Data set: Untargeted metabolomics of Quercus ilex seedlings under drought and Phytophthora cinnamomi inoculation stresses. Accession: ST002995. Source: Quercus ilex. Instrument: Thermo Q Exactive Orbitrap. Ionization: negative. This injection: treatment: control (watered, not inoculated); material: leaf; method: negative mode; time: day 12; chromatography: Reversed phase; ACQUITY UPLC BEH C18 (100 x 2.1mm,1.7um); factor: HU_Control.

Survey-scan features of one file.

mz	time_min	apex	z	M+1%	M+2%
575.1901	6.39	1.3e6	1	32	33
607.1988	6.39	1.0e6	1	37	-
653.2061	6.40	4.1e6	1	29	-
525.2181	6.40	2.4e6	1	27	-
485.3340	6.40	1.4e6	1	27	-
501.1958	6.40	1.4e6	1	23	-
553.3213	6.40	9.6e5	1	28	-
433.2079	6.40	2.4e6	1	28	-
145.0868	6.40	1.1e6	-	-	-
187.0973	6.41	6.4e6	1	10	-
112.4191	6.41	9.1e5	-	-	-
113.5564	6.41	8.4e5	-	-	-
112.9817	6.41	3.2e6	-	-	-
495.1868	6.41	2.9e6	1	26	-
437.1660	6.41	1.3e6	1	20	14
130.9439	6.42	5.1e6	-	-	-
447.0928	6.42	4.3e6	1	22	-
775.2810	6.42	9.5e5	1	54	-
113.9887	6.42	7.6e6	-	-	-
485.2000	6.42	7.1e6	1	23	-
421.2803	6.42	1.9e6	1	29	-
445.1508	6.42	9.7e5	1	27	-
421.1628	6.42	8.8e5	1	21	31
547.2388	6.43	3.0e6	1	28	-
551.2702	6.43	1.9e6	1	34	-
367.1522	6.43	9.6e5	1	20	31
539.2338	6.43	6.8e6	1	23	-
745.2707	6.43	2.1e6	1	46	24
791.2766	6.43	1.8e6	1	50	17
607.2214	6.43	1.5e6	1	34	-
505.1713	6.43	1.1e6	1	29	-
354.2393	6.44	1.9e6	1	21	-
813.2964	6.44	1.9e6	1	47	16
347.1706	6.44	1.8e6	1	19	-
443.1554	6.44	1.1e6	1	36	-
429.1534	6.44	1.1e6	1	17	-
497.2236	6.45	6.8e6	1	23	5
493.2286	6.45	5.3e6	1	26	-
468.2321	6.45	5.3e6	1	24	4
565.2106	6.45	2.1e6	1	25	-
181.0504	6.45	1.9e6	1	13	-
517.1909	6.45	1.6e6	1	27	-
561.2157	6.46	1.9e6	1	28	-
859.4754	6.46	8.7e5	-	-	-
677.4940	6.46	2.4e6	1	54	-
475.1812	6.46	9.7e5	1	24	-
80.5034	6.47	2.8e6	-	-	-
716.4731	6.47	2.6e6	-	-	-
80.5021	6.47	1.8e6	-	-	-
535.2389	6.47	9.6e5	1	29	-
481.1711	6.47	4.5e6	1	26	-
80.3906	6.48	5.7e6	-	-	-
740.4918	6.48	3.8e6	1	43	12
795.4321	6.48	3.7e6	1	54	14
715.4705	6.48	5.9e6	-	-	-
809.4477	6.48	5.7e6	1	53	16
417.1762	6.48	3.5e6	1	23	-
789.4798	6.48	1.7e6	1	42	-
965.6526	6.48	9.8e5	1	52	-
541.2277	6.49	2.2e6	1	28	-
328.0246	6.49	1.2e6	-	-	-
113.5555	6.49	8.8e5	-	-	-
655.2214	6.50	5.9e6	1	34	7
309.1316	6.50	2.3e6	1	17	-
379.1969	6.50	2.2e6	1	19	-
497.2026	6.50	2.1e6	1	27	-
555.2077	6.50	1.3e6	1	35	-
577.2497	6.50	1.2e6	1	39	-
549.2162	6.50	9.3e5	1	27	-
481.2286	6.50	2.3e6	1	26	-
639.2049	6.50	1.6e6	1	32	-
511.1447	6.50	1.3e6	1	31	-
385.1264	6.50	1.0e6	-	-	-
489.1034	6.51	6.8e6	1	26	5
511.2178	6.51	1.4e6	1	28	-
577.2081	6.51	1.1e6	1	25	36
553.2861	6.51	1.0e6	1	30	-
645.2757	6.51	5.3e6	1	32	7
512.2030	6.51	1.5e6	-	-	-
549.2547	6.51	1.2e6	1	32	-
537.1793	6.51	1.1e6	1	20	-
813.2965	6.51	1.0e6	-	-	-
453.1757	6.51	9.8e5	-	-	-
463.1806	6.51	8.3e5	1	21	22
483.1860	6.52	2.9e6	1	25	-
469.1923	6.52	2.0e6	1	21	-
415.1970	6.52	1.7e6	1	24	-
112.9820	6.52	3.5e6	-	-	-
571.2389	6.53	4.3e6	1	28	-
387.1445	6.53	2.9e6	1	26	-
485.1661	6.54	2.2e6	1	24	-
585.2339	6.54	1.6e6	1	33	-
551.2703	6.54	1.4e6	1	28	-
501.1376	6.54	1.3e6	1	32	-
435.2232	6.54	1.3e6	1	22	-
411.2515	6.54	9.9e5	1	22	30
243.1235	6.54	9.1e5	-	-	-
539.2127	6.54	9.1e5	1	32	-
503.2116	6.54	8.6e5	1	28	-
489.2678	6.55	6.3e6	1	23	-
164.9568	6.55	5.7e6	-	-	-
407.1919	6.55	2.1e6	-	-	-
565.2495	6.55	1.7e6	1	31	-
507.2258	6.55	8.7e5	1	32	-
601.2496	6.55	1.5e6	1	33	-
555.2446	6.56	3.1e6	1	31	8
557.2232	6.56	2.5e6	1	25	30
475.1799	6.56	1.8e6	1	19	-
685.2496	6.56	1.6e6	1	42	15
499.2184	6.56	1.6e6	1	26	-
539.2340	6.56	1.3e6	1	22	-
523.2385	6.56	1.3e6	1	27	-
535.2389	6.56	1.7e6	1	25	-
623.2315	6.56	1.5e6	1	28	-
385.1500	6.56	1.0e6	1	24	-
615.2442	6.57	3.3e6	1	37	-
555.1325	6.57	1.1e6	1	22	-
619.2594	6.57	8.7e5	-	-	-
511.2387	6.57	5.4e6	1	25	5
509.2020	6.57	1.8e6	1	24	-
573.2166	6.57	1.6e6	1	25	-
579.2265	6.57	1.5e6	1	28	-
431.1554	6.58	3.2e6	1	24	-
545.1866	6.58	2.8e6	1	31	-
235.9258	6.58	2.2e6	-	-	-
585.2546	6.58	1.2e6	1	37	-
489.2316	6.58	1.6e6	1	21	-
355.0819	6.58	1.4e6	1	20	-
575.2322	6.58	1.2e6	1	29	-
421.2440	6.59	3.6e6	1	28	-
455.2131	6.59	2.7e6	1	22	-
78.9589	6.59	2.3e6	-	-	-
419.2284	6.59	1.3e6	-	-	-
469.0748	6.59	8.8e5	1	29	-
327.2285	6.59	1.3e6	1	24	-
487.2159	6.60	8.5e5	1	25	-
449.2025	6.60	6.8e6	1	22	-
461.2026	6.60	3.0e6	1	24	-
525.1968	6.60	9.2e5	1	30	-
541.2494	6.60	8.6e5	-	-	-
529.1916	6.61	2.9e6	1	30	-
517.1895	6.61	2.6e6	1	24	-
597.1244	6.61	2.3e6	1	32	-
609.1243	6.61	2.2e6	1	33	-
555.2278	6.61	1.6e6	1	26	-
597.1789	6.61	1.3e6	1	33	-
653.2209	6.61	1.8e6	1	40	-
631.2390	6.61	1.5e6	1	31	12
417.2127	6.61	1.3e6	-	-	-
683.2099	6.61	8.8e5	1	32	-
467.1918	6.62	3.0e6	1	28	-
481.1705	6.62	8.5e5	1	32	-
513.1969	6.62	6.5e6	1	31	6
581.1848	6.62	3.0e6	1	30	-
567.1137	6.62	1.8e6	1	32	-
559.2019	6.62	1.5e6	1	27	-
415.1583	6.62	1.3e6	1	21	-
433.2083	6.62	1.3e6	-	-	-
499.1807	6.62	1.3e6	1	25	24
551.2705	6.62	1.3e6	1	27	-
699.2258	6.62	1.0e6	1	34	-
431.1918	6.63	8.0e6	1	24	-
543.2067	6.63	2.1e6	1	32	-
525.2542	6.63	1.1e6	1	26	-
543.1711	6.63	9.2e5	1	30	-
521.2231	6.63	5.8e6	1	24	24
511.1447	6.63	2.0e6	1	26	-
573.1966	6.63	1.5e6	1	33	-
112.4187	6.63	8.5e5	-	-	-
619.2003	6.64	4.8e6	1	29	-
551.2128	6.64	2.5e6	1	40	-
475.2180	6.64	2.1e6	1	23	-
601.2123	6.64	1.1e6	1	31	-
549.2549	6.64	9.9e5	1	31	-
589.2496	6.65	4.1e6	1	31	6
457.1712	6.65	2.5e6	1	23	-
445.1479	6.65	9.3e5	-	-	-
393.1763	6.65	6.2e6	1	18	5
475.1794	6.65	2.2e6	1	24	-
407.1919	6.65	1.8e6	1	20	-
245.1391	6.65	1.1e6	-	-	-
657.2388	6.65	1.1e6	1	31	-
745.3068	6.65	8.4e5	1	46	-
461.1638	6.66	5.3e6	1	20	-
627.1349	6.66	2.5e6	1	33	9
297.0740	6.66	1.5e6	1	12	-
565.2495	6.66	1.0e6	1	27	-
221.0792	6.66	5.5e6	1	12	-
112.9821	6.66	2.7e6	-	-	-
289.0661	6.66	1.2e6	-	-	-
213.1131	6.66	1.0e6	-	-	-
319.0560	6.66	8.4e5	-	-	-
130.9440	6.67	5.5e6	-	-	-
110.9757	6.67	3.2e6	-	-	-
517.2280	6.67	3.0e6	1	29	-
157.0868	6.67	2.1e6	1	12	-
117.9285	6.67	1.9e6	1	10	-
263.1286	6.67	1.5e6	1	20	-
112.9816	6.67	3.0e6	-	-	-
535.2021	6.67	1.4e6	1	26	-
113.0242	6.67	1.3e6	-	-	-
265.1054	6.67	1.1e6	-	-	-
569.2226	6.67	1.1e6	1	29	-
557.2230	6.67	9.1e5	1	31	-
573.2339	6.68	1.6e6	1	36	-
547.2389	6.69	4.4e6	1	27	-
509.2231	6.69	4.9e6	1	26	-
577.2859	6.69	4.3e6	1	30	6
445.2439	6.69	3.8e6	1	26	6
421.2804	6.69	2.8e6	1	24	-
489.2678	6.69	2.2e6	1	28	-
479.1553	6.69	1.7e6	1	28	-
513.2305	6.69	1.6e6	1	23	-
577.2108	6.69	1.1e6	1	24	-
112.4188	6.69	9.9e5	-	-	-
645.2735	6.69	9.7e5	1	36	-
113.5561	6.69	9.7e5	-	-	-
503.1768	6.69	9.1e5	1	28	-
449.2025	6.70	2.3e6	-	-	-
232.9441	6.70	1.4e6	-	-	-
473.2025	6.70	9.9e5	-	-	-
316.9474	6.70	9.5e5	-	-	-
597.1243	6.70	2.6e6	1	38	-
212.9106	6.70	1.1e6	-	-	-
519.1138	6.70	9.1e5	1	38	-
384.9348	6.71	4.7e6	-	-	-
507.1635	6.71	9.7e5	1	23	-
415.1970	6.71	8.8e5	-	-	-
385.1499	6.71	8.5e5	1	20	-
585.1795	6.71	7.7e6	1	27	5
417.1763	6.71	6.8e6	1	23	3
431.1918	6.71	5.7e6	1	20	-
585.2338	6.71	2.3e6	1	35	8
569.1636	6.71	2.2e6	1	26	10
471.1869	6.71	1.8e6	1	23	-
553.2284	6.71	1.6e6	1	28	-
495.1621	6.71	1.5e6	1	22	-
535.2386	6.71	1.4e6	1	29	-
493.2289	6.71	1.3e6	1	24	-
341.1236	6.71	1.2e6	1	18	-
533.2596	6.71	1.2e6	1	30	-
520.9092	6.71	1.1e6	-	-	-
561.2166	6.71	9.2e5	-	-	-
523.2180	6.72	2.2e6	1	33	-
455.1708	6.72	1.5e6	1	32	-
509.2024	6.72	9.3e5	1	29	-
527.2123	6.72	9.3e5	1	28	-
481.1711	6.73	1.4e6	-	-	-
317.1600	6.73	1.2e6	1	19	-
471.1659	6.73	8.6e5	1	31	-
579.2265	6.73	4.6e6	1	23	-
393.1763	6.73	4.1e6	1	17	-
387.1656	6.73	2.7e6	1	19	-
377.1812	6.74	7.1e6	1	18	4
491.2835	6.74	6.4e6	1	27	5
423.2961	6.74	4.9e6	1	26	4
92.9554	6.74	3.4e6	-	-	-
509.1656	6.74	2.2e6	1	36	-
293.0489	6.74	1.7e6	-	-	-
559.1999	6.74	8.9e5	1	30	-
445.1687	6.75	6.2e6	1	20	4
92.9562	6.75	5.1e6	-	-	-
908.5163	6.75	1.9e6	1	63	22
972.5613	6.75	8.5e5	-	-	-
112.4201	6.75	8.3e5	-	-	-
888.5574	6.75	6.7e6	1	47	14
93.0686	6.75	1.8e6	-	-	-
93.0668	6.75	1.5e6	-	-	-
463.2182	6.76	5.8e6	1	23	9
92.9572	6.76	4.7e6	-	-	-
713.2655	6.76	1.4e6	1	35	-
531.2052	6.76	4.9e6	1	22	-
491.1744	6.76	1.3e6	-	-	-
790.5759	6.76	1.3e6	-	-	-
185.1181	6.77	7.5e6	1	12	-
497.1662	6.77	4.6e6	1	25	-
549.2547	6.77	2.7e6	1	27	-
152.9779	6.77	2.0e6	-	-	-
511.2179	6.77	1.8e6	1	39	-
853.5760	6.77	1.8e6	1	48	16
481.2287	6.77	1.1e6	1	23	-
463.1809	6.77	9.0e5	-	-	-
922.5321	6.77	2.8e6	1	65	26
443.1918	6.77	2.7e6	1	24	-
589.2485	6.77	2.7e6	1	27	-
495.1869	6.77	1.8e6	1	28	-
501.1766	6.77	1.2e6	1	32	-
543.2054	6.79	2.9e6	1	27	-
581.3162	6.79	1.6e6	1	27	-
513.1967	6.79	1.6e6	1	28	-
477.1976	6.79	1.1e6	1	29	64
467.3233	6.79	1.1e6	1	23	-
613.2288	6.79	9.6e5	1	33	-
395.1470	6.80	1.3e6	1	19	-
603.2442	6.80	8.9e5	1	44	-
564.1694	6.80	1.0e6	1	25	-
653.2210	6.80	8.7e5	1	43	-
585.2334	6.81	6.4e6	1	38	-
477.2338	6.81	5.8e6	1	24	4
583.2390	6.81	5.1e6	1	30	-
631.2391	6.81	3.5e6	1	34	-
475.2181	6.81	2.1e6	1	21	-
551.1767	6.81	1.9e6	1	31	-
417.1763	6.81	1.5e6	-	-	-
699.2265	6.81	8.7e5	1	47	-
431.1918	6.81	7.0e6	1	21	2
587.2490	6.81	1.4e6	1	30	-
557.2595	6.81	1.0e6	1	33	-
493.2078	6.81	9.5e5	1	29	-
130.9440	6.82	5.2e6	-	-	-
465.1761	6.83	3.4e6	1	32	-
489.2678	6.83	3.7e6	1	26	-
577.2107	6.83	1.9e6	-	-	-
551.2126	6.83	1.4e6	1	27	-
569.2595	6.83	1.1e6	1	33	-
547.2025	6.83	9.5e5	1	20	-
499.1813	6.84	3.8e6	1	22	-
421.2804	6.84	3.0e6	1	25	-
112.9819	6.84	2.9e6	-	-	-
503.2126	6.84	1.4e6	1	22	-
130.9440	6.85	6.0e6	-	-	-
573.2332	6.85	9.2e5	1	30	28
467.1926	6.85	8.4e5	1	25	-
377.2903	6.85	1.1e6	1	25	-
581.2231	6.86	1.5e6	1	36	87
445.2077	6.86	1.2e6	1	20	-
435.2233	6.86	1.1e6	1	24	-
493.1714	6.86	9.4e5	1	25	-
573.1793	6.86	5.8e6	1	28	-
413.1449	6.86	4.5e6	1	24	5
553.2285	6.86	2.9e6	1	29	-
577.2859	6.86	1.9e6	1	30	-
481.1324	6.86	1.6e6	1	24	-
487.1794	6.86	1.4e6	1	24	-
495.1639	6.86	1.2e6	-	-	-
241.1444	6.86	9.0e5	-	-	-
443.2282	6.87	2.9e6	1	24	-
557.1634	6.87	1.9e6	1	25	-
511.2157	6.87	1.9e6	1	28	-
625.2487	6.87	1.1e6	1	36	-
387.1656	6.87	9.2e5	-	-	-
459.1869	6.87	8.6e5	-	-	-
563.1737	6.88	1.1e6	1	33	-
113.5552	6.88	9.3e5	-	-	-
112.4199	6.88	9.2e5	-	-	-
113.9887	6.89	8.1e6	-	-	-
495.2443	6.89	1.7e6	1	26	-
585.2541	6.89	1.3e6	1	32	-
569.3537	6.89	1.3e6	1	31	-
527.2125	6.89	1.2e6	-	-	-
547.2388	6.89	1.1e6	1	34	-
130.9440	6.89	5.9e6	-	-	-
445.2440	6.89	4.5e6	1	24	-
549.1952	6.89	9.9e5	1	34	-
595.2003	6.90	3.8e6	1	28	-
529.1917	6.90	1.1e6	1	31	-
405.1762	6.90	2.1e6	1	21	-
513.2311	6.90	1.3e6	1	25	-
517.1319	6.90	1.0e6	1	30	-
271.0610	6.91	3.2e6	1	19	-
585.2178	6.91	2.7e6	1	31	-
489.1036	6.91	2.1e6	1	25	-
535.2752	6.91	1.2e6	1	28	-
551.2132	6.91	1.0e6	1	27	-
130.9440	6.92	6.1e6	-	-	-
445.1688	6.92	4.5e6	1	21	3
505.1716	6.92	1.5e6	1	24	-
113.5559	6.92	1.1e6	-	-	-
653.2443	6.92	2.6e6	1	34	-
631.2025	6.92	2.4e6	1	33	8
440.3124	6.92	8.5e5	1	31	-
509.2235	6.93	6.0e6	1	24	-
523.2182	6.93	2.8e6	1	30	-
429.1761	6.93	1.8e6	1	24	-
577.2109	6.93	1.4e6	1	25	33
561.2546	6.93	8.7e5	1	30	-
329.1391	6.93	2.5e6	1	22	-
443.1319	6.94	3.5e6	1	22	-
520.9092	6.94	1.7e6	-	-	-
551.2706	6.94	1.6e6	1	29	-
615.2073	6.94	1.5e6	-	-	-
437.2024	6.94	1.1e6	1	29	-
550.2193	6.94	1.0e6	-	-	-
113.9887	6.95	8.0e6	-	-	-
461.2388	6.95	9.6e5	1	32	-
549.2159	6.96	4.7e6	-	-	-
537.2335	6.96	4.0e6	1	33	-
535.2023	6.96	1.8e6	1	22	-
489.1975	6.96	9.3e5	1	24	-
521.2597	6.96	4.6e6	1	27	6
489.2678	6.96	2.1e6	1	29	-
623.2340	6.96	1.3e6	1	29	-
333.1088	6.96	9.3e5	-	-	-
573.1793	6.97	3.7e6	1	22	-
491.2835	6.97	7.2e6	1	24	5
423.2961	6.97	5.9e6	-	-	-
940.6444	6.97	1.6e6	1	83	37
112.9815	6.98	2.9e6	-	-	-
1017.6578	6.98	2.1e6	1	60	22
1035.6163	6.98	1.1e6	1	70	30
